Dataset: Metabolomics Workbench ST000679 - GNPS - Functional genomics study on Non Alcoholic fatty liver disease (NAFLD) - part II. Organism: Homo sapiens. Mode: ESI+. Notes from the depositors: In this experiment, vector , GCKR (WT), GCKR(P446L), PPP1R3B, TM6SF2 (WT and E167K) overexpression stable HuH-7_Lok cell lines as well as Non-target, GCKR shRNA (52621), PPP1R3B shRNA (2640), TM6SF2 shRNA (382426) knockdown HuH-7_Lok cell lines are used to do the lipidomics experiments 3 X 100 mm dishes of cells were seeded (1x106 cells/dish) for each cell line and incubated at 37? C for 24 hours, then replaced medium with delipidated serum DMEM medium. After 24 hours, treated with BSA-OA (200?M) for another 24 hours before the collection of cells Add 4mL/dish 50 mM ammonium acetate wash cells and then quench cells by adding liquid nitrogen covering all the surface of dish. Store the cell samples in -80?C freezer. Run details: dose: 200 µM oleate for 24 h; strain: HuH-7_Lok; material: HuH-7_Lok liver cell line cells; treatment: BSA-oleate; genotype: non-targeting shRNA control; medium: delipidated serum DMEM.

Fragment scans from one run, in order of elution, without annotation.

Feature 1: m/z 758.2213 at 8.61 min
70-100%: 758.222. 10-30%: 281.051 503.109. 0-10%: 184.073 221.085 326.965 341.018 355.067 415.039 429.089.

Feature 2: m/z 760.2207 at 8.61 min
70-100%: 184.073 760.222. 0-10%: 281.054 283.052 341.024 429.090 430.340 505.106.

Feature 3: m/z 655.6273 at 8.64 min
70-100%: 620.569. 10-30%: 340.293 356.324. 0-10%: 339.289 355.320 638.579.

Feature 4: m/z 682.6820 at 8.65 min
70-100%: 682.678. 10-30%: 647.587 665.460. 0-10%: 59.063 381.298 383.311 553.342 605.554 609.401 619.613.

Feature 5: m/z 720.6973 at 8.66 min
70-100%: 720.693. 10-30%: 685.605 703.612. 0-10%: 59.062 340.294 420.360 421.357 423.359 619.625 644.636.

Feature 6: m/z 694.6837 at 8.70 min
70-100%: 395.316 659.589. 30-70%: 603.532 677.598. 10-30%: 59.063 342.308 392.324 423.345 579.533 589.516.

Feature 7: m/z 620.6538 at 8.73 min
70-100%: 602.622. 30-70%: 254.283. 10-30%: 250.254 251.256 266.284. 0-10%: 252.261 265.274 268.300 272.296 366.376.

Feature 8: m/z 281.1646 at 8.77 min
70-100%: 150.027 151.028. 30-70%: 149.023. 10-30%: 207.092 281.165. 0-10%: 205.088 206.090.

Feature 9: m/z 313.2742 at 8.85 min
70-100%: 313.274. 30-70%: 149.023. 10-30%: 91.055 205.085. 0-10%: 81.075 109.104 212.097 239.074 257.244 296.218.

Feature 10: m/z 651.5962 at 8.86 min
70-100%: 633.637. 30-70%: 264.269 265.272. 10-30%: 615.628. 0-10%: 252.269 282.279 283.283 603.627.

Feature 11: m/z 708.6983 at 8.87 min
70-100%: 409.332. 30-70%: 603.536. 10-30%: 381.301. 0-10%: 59.063 265.254 437.363 575.504 631.566 691.587.

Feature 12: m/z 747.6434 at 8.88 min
70-100%: 747.641. 10-30%: 424.366 606.552. 0-10%: 184.073 421.344 423.345 646.652 670.594 712.633 730.627.
